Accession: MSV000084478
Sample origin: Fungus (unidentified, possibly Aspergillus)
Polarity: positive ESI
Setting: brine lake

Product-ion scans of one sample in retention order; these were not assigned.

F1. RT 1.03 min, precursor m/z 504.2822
307.129:69 310.177:999 311.180:173 407.229:540 408.232:156 421.208:73 500.273:180 501.272:103 502.298:77 504.282:438

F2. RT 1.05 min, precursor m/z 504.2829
307.129:71 310.177:999 311.179:182 407.230:601 408.232:148 422.194:61 500.274:128 501.275:70 502.296:43 504.282:566

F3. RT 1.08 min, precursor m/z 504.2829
307.129:52 310.177:999 311.180:162 407.230:621 408.233:140 422.191:74 500.272:174 501.274:88 502.295:65 504.282:548

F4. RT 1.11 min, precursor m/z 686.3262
292.130:581 293.113:521 310.140:999 325.187:559 343.198:300 411.188:238 506.261:165 524.272:973 525.275:291 683.337:160

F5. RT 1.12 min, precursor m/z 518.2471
288.083:428 290.135:572 341.147:266 387.152:228 405.162:978 436.209:383 514.263:999 515.265:567 516.276:235 518.246:492

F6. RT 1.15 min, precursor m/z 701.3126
325.151:138 487.216:243 497.199:215 515.211:464 558.253:264 568.237:312 586.248:999 587.252:309 698.349:111 701.315:258

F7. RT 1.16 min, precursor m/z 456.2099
260.125:224 373.176:999 374.178:221 421.197:324 438.200:332 440.215:202 453.247:551 454.245:281 454.272:174 456.211:231

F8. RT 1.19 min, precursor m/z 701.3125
325.151:158 497.200:241 515.210:434 516.213:178 558.252:371 568.236:253 586.248:999 587.251:215 697.350:298 698.347:345

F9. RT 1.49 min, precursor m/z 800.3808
515.209:39 586.247:59 586.283:41 614.278:211 615.281:62 657.319:49 667.305:76 685.316:430 686.320:119 800.381:999

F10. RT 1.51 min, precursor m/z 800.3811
515.211:39 586.247:62 614.279:209 615.281:56 657.322:48 667.304:86 685.317:418 686.318:130 687.322:45 800.381:999

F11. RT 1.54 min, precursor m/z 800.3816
515.211:46 586.247:47 596.268:37 614.279:217 615.282:59 657.322:45 667.306:84 685.317:496 686.319:141 800.381:999

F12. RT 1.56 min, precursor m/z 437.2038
274.119:665 320.125:403 338.135:999 339.139:153 340.112:92 373.187:151 391.195:114 416.216:109 435.233:91 437.202:156
